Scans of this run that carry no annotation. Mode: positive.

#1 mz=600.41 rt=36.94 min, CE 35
ProductMz | Rel. Int.
---: | ---:
209.28 | 4
221.09 | 14
222.25 | 8
223.24 | 4
225.23 | 4
233.30 | 5
246.93 | 4
275.28 | 3
281.29 | 4
282.32 | 4
287.11 | 4
342.06 | 3
365.26 | 4
377.20 | 4
378.28 | 3
392.31 | 4
401.51 | 3
402.39 | 3
442.25 | 7
490.21 | 6
506.72 | 3
507.48 | 38
508.44 | 100
563.59 | 3
564.43 | 9
581.34 | 13
582.33 | 54

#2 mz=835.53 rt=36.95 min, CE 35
ProductMz | Rel. Int.
---: | ---:
390.96 | 5
455.22 | 6
457.29 | 5
472.20 | 6
472.92 | 8
478.26 | 4
548.23 | 32
556.71 | 16
566.47 | 6
642.46 | 4
682.65 | 8
696.36 | 39
738.92 | 16
739.54 | 6
752.63 | 38
753.27 | 15
754.35 | 5
759.85 | 8
785.38 | 14
794.38 | 54
795.38 | 6
802.92 | 100
804.07 | 5
811.82 | 5
817.73 | 22
818.42 | 6
825.55 | 5
826.41 | 7

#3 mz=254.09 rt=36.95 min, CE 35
ProductMz | Rel. Int.
---: | ---:
129.18 | 6
130.30 | 7
151.17 | 100
152.20 | 28
185.25 | 3
198.03 | 8
225.16 | 4
226.20 | 4
238.17 | 17
239.18 | 22

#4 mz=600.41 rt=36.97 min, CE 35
ProductMz | Rel. Int.
---: | ---:
203.26 | 4
207.18 | 7
209.31 | 7
221.18 | 16
222.28 | 7
225.22 | 6
233.21 | 6
237.25 | 6
259.38 | 4
281.09 | 7
300.21 | 5
360.32 | 4
364.31 | 6
365.26 | 7
377.29 | 6
378.33 | 5
416.43 | 4
441.26 | 6
442.25 | 5
490.40 | 5
494.39 | 6
506.71 | 8
507.34 | 45
508.37 | 100
563.40 | 7
564.43 | 11
581.39 | 44
582.36 | 70

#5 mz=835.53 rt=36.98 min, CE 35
ProductMz | Rel. Int.
---: | ---:
380.35 | 5
472.03 | 9
547.94 | 17
548.82 | 9
573.24 | 11
575.57 | 12
602.15 | 5
620.92 | 7
681.48 | 5
682.68 | 25
683.97 | 6
687.82 | 9
696.32 | 19
722.52 | 7
729.63 | 4
738.96 | 14
739.74 | 9
753.05 | 59
754.00 | 10
790.99 | 5
794.33 | 43
795.04 | 7
803.01 | 100
803.95 | 7
811.35 | 8
817.25 | 40
817.87 | 8
825.88 | 18

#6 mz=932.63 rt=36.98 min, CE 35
ProductMz | Rel. Int.
---: | ---:
329.19 | 27
334.41 | 24
485.41 | 59
538.42 | 27
577.34 | 40
653.38 | 38
654.21 | 19
681.41 | 100
705.72 | 50
733.61 | 23
739.33 | 10
771.91 | 56
802.44 | 24
848.77 | 27
874.61 | 18
875.44 | 41
888.54 | 57
896.33 | 17
916.31 | 38

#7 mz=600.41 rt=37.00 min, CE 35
ProductMz | Rel. Int.
---: | ---:
207.20 | 5
208.21 | 4
209.25 | 5
221.30 | 17
222.24 | 6
225.27 | 5
233.22 | 4
281.16 | 4
299.34 | 5
300.25 | 5
365.23 | 5
374.37 | 4
377.28 | 5
378.26 | 5
391.29 | 5
424.30 | 4
441.30 | 4
442.32 | 4
490.37 | 6
493.57 | 4
494.39 | 5
507.35 | 39
508.35 | 100
526.30 | 4
563.47 | 6
564.40 | 13
581.46 | 31
582.39 | 58

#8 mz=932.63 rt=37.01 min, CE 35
ProductMz | Rel. Int.
---: | ---:
535.42 | 17
646.88 | 55
649.28 | 40
670.35 | 97
714.22 | 56
733.59 | 54
738.29 | 27
770.26 | 100
771.63 | 20
840.14 | 24
886.34 | 12
900.40 | 21
913.81 | 55

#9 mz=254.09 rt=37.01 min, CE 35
ProductMz | Rel. Int.
---: | ---:
129.15 | 13
130.18 | 4
151.17 | 100
152.12 | 47
167.25 | 5
180.39 | 3
182.18 | 3
183.02 | 7
197.26 | 3
198.26 | 7
210.13 | 4
225.09 | 12
226.00 | 13
238.17 | 19
239.13 | 21
240.13 | 6

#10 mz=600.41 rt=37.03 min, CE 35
ProductMz | Rel. Int.
---: | ---:
207.39 | 3
210.26 | 3
221.07 | 12
222.20 | 7
233.28 | 3
281.23 | 5
299.21 | 4
364.44 | 3
365.29 | 4
366.36 | 5
373.33 | 3
377.25 | 4
378.32 | 5
392.28 | 4
415.13 | 4
442.22 | 6
490.35 | 5
494.42 | 3
507.40 | 35
508.34 | 100
563.36 | 3
564.41 | 12
581.46 | 21
582.38 | 50

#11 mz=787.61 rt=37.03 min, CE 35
ProductMz | Rel. Int.
---: | ---:
259.28 | 9
261.07 | 8
334.20 | 8
445.09 | 5
446.55 | 10
492.49 | 9
499.26 | 6
504.35 | 100
505.31 | 36
522.31 | 51
528.69 | 23
553.91 | 78
596.02 | 12
607.31 | 9
611.43 | 5
624.89 | 6
674.10 | 11
750.74 | 10
765.74 | 27
769.20 | 15

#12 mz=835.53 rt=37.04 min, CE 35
ProductMz | Rel. Int.
---: | ---:
243.72 | 8
397.28 | 5
456.53 | 17
499.82 | 5
541.22 | 6
548.14 | 40
549.12 | 14
554.45 | 12
570.22 | 4
572.14 | 6
680.45 | 9
681.72 | 4
682.63 | 13
685.84 | 4
696.15 | 29
697.10 | 32
717.23 | 4
752.86 | 76
753.59 | 15
762.36 | 4
793.95 | 33
794.57 | 30
802.86 | 100
803.60 | 25
806.28 | 5
813.72 | 5
817.99 | 21
821.22 | 9

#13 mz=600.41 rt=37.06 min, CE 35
ProductMz | Rel. Int.
---: | ---:
207.27 | 8
209.34 | 4
221.08 | 15
222.28 | 8
235.19 | 5
237.27 | 4
273.34 | 5
281.29 | 4
282.32 | 4
286.19 | 4
287.27 | 6
299.22 | 4
359.21 | 6
360.30 | 4
365.45 | 5
374.28 | 5
377.23 | 6
378.29 | 5
402.27 | 6
441.37 | 4
490.42 | 6
494.34 | 4
507.39 | 41
508.32 | 100
563.46 | 5
564.37 | 12
581.37 | 21
582.35 | 67

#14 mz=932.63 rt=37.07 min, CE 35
ProductMz | Rel. Int.
---: | ---:
493.36 | 23
654.43 | 100
714.11 | 73
770.28 | 75
771.73 | 19

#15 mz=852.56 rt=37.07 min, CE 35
ProductMz | Rel. Int.
---: | ---:
357.09 | 6
401.89 | 14
476.72 | 41
508.53 | 20
548.50 | 43
556.72 | 32
596.34 | 13
598.72 | 21
644.31 | 8
662.17 | 7
680.66 | 24
712.78 | 100
824.28 | 12
834.04 | 36
835.27 | 5

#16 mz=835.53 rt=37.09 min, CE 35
ProductMz | Rel. Int.
---: | ---:
454.36 | 10
457.31 | 17
530.64 | 15
541.16 | 13
548.31 | 19
554.77 | 23
566.18 | 13
626.27 | 11
659.36 | 15
673.73 | 13
680.36 | 12
682.19 | 31
682.96 | 14
696.21 | 73
696.89 | 46
704.33 | 15
738.22 | 12
739.08 | 25
752.73 | 71
753.62 | 13
759.92 | 11
791.95 | 18
794.56 | 75
802.91 | 100
803.81 | 35
817.46 | 27
818.08 | 15
822.25 | 13

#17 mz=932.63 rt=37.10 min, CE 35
ProductMz | Rel. Int.
---: | ---:
411.48 | 100
516.47 | 64
591.36 | 63
610.01 | 25
655.53 | 50
681.46 | 98
842.82 | 22

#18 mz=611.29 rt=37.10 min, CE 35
ProductMz | Rel. Int.
---: | ---:
195.09 | 14
196.17 | 9
197.19 | 4
236.10 | 9
237.15 | 5
365.33 | 6
366.29 | 10
367.27 | 9
368.28 | 4
369.21 | 6
370.29 | 8
397.23 | 33
398.23 | 67
399.24 | 73
414.96 | 4
436.25 | 7
437.20 | 10
438.16 | 14
448.41 | 28
449.25 | 67
450.20 | 100
578.53 | 8
579.29 | 34
593.26 | 4
594.10 | 4

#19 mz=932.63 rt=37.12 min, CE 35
ProductMz | Rel. Int.
---: | ---:
320.83 | 77
519.26 | 25
573.50 | 6
653.09 | 15
680.80 | 64
770.30 | 29
773.37 | 100
781.45 | 8

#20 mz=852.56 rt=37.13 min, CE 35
ProductMz | Rel. Int.
---: | ---:
319.96 | 48
414.33 | 33
442.18 | 26
475.91 | 15
528.02 | 12
539.06 | 28
548.14 | 53
580.55 | 15
596.01 | 28
598.12 | 54
636.88 | 39
672.38 | 56
690.27 | 32
715.32 | 20
773.78 | 76
781.32 | 16
787.86 | 29
814.14 | 26
818.69 | 13
822.57 | 24
823.94 | 38
828.05 | 26
834.37 | 100

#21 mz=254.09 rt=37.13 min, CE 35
ProductMz | Rel. Int.
---: | ---:
129.24 | 9
151.12 | 100
152.12 | 24
179.19 | 3
182.14 | 3
197.23 | 3
211.33 | 3
225.09 | 5
226.30 | 6
238.16 | 8
239.29 | 7
240.33 | 3

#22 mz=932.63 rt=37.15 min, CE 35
ProductMz | Rel. Int.
---: | ---:
505.61 | 49
576.53 | 31
595.52 | 38
603.49 | 100
655.18 | 18
752.21 | 44
769.76 | 36
891.29 | 26
914.66 | 64

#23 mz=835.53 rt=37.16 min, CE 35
ProductMz | Rel. Int.
---: | ---:
343.75 | 5
352.83 | 4
571.57 | 6
575.35 | 4
601.59 | 4
613.80 | 10
635.23 | 4
659.13 | 5
682.54 | 10
696.12 | 46
696.85 | 17
729.78 | 4
739.51 | 5
743.64 | 16
752.91 | 71
780.34 | 4
788.57 | 4
794.14 | 33
795.05 | 9
803.12 | 100
804.05 | 15
810.32 | 5
811.22 | 4
816.91 | 4
818.39 | 5
819.08 | 8
826.47 | 6
827.51 | 7

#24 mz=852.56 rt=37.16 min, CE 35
ProductMz | Rel. Int.
---: | ---:
285.07 | 8
481.83 | 41
496.50 | 28
509.19 | 25
553.37 | 100
599.53 | 15
610.04 | 20
621.07 | 7
631.40 | 18
690.51 | 63
707.26 | 17
710.39 | 12
721.89 | 13
733.07 | 82
827.92 | 43
833.68 | 14
834.39 | 35
835.31 | 33

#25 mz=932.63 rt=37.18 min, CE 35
ProductMz | Rel. Int.
---: | ---:
303.40 | 12
493.31 | 38
507.11 | 40
595.51 | 15
631.22 | 65
655.31 | 69
723.52 | 52
770.45 | 29
771.53 | 72
825.36 | 20
842.38 | 100
887.01 | 55

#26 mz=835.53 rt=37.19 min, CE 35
ProductMz | Rel. Int.
---: | ---:
472.26 | 11
473.22 | 14
509.48 | 16
548.41 | 46
566.24 | 10
575.55 | 9
591.34 | 13
654.41 | 15
696.39 | 100
697.38 | 25
698.26 | 22
718.09 | 12
739.46 | 40
743.82 | 15
752.24 | 22
753.07 | 57
760.99 | 10
763.62 | 21
785.83 | 10
788.24 | 11
794.07 | 46
795.11 | 42
802.68 | 51
803.37 | 55
810.51 | 13
817.73 | 15
818.43 | 13
820.18 | 16

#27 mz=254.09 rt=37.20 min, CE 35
ProductMz | Rel. Int.
---: | ---:
129.11 | 10
130.05 | 6
151.13 | 100
152.20 | 52
153.21 | 5
156.26 | 4
179.94 | 5
181.67 | 4
197.15 | 5
198.24 | 8
199.23 | 4
211.35 | 4
223.15 | 4
224.22 | 3
225.05 | 3
226.23 | 12
236.12 | 10
238.31 | 18
239.22 | 25

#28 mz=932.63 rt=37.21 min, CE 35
ProductMz | Rel. Int.
---: | ---:
317.39 | 39
508.25 | 64
510.42 | 8
559.17 | 8
608.39 | 100
677.17 | 29
752.60 | 28
791.37 | 34
896.22 | 28

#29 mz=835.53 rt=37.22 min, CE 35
ProductMz | Rel. Int.
---: | ---:
313.24 | 8
319.81 | 10
385.40 | 5
415.62 | 5
469.30 | 13
508.09 | 6
553.35 | 12
566.49 | 5
673.99 | 6
682.34 | 15
683.85 | 12
696.54 | 42
697.71 | 12
704.31 | 7
706.86 | 9
738.77 | 15
752.85 | 59
753.51 | 8
759.60 | 6
789.20 | 8
794.42 | 30
803.03 | 100
808.02 | 5
816.77 | 5
817.96 | 19
818.93 | 9
821.45 | 8
825.48 | 7

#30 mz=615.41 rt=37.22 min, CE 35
ProductMz | Rel. Int.
---: | ---:
203.27 | 3
221.12 | 11
223.20 | 3
233.19 | 3
237.18 | 3
249.22 | 4
287.10 | 4
315.25 | 4
363.25 | 3
389.29 | 7
417.34 | 4
429.28 | 4
449.80 | 3
505.35 | 10
509.29 | 6
523.32 | 100
541.31 | 4
557.46 | 8
579.33 | 8
597.31 | 57

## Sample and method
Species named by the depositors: Spinacia oleracea
Mass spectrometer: LTQ-FT (Thermo Fisher Scientific)
Sample: organism: Spinacia oleracea; tissue: leaf; cultivar: Nihon
Title: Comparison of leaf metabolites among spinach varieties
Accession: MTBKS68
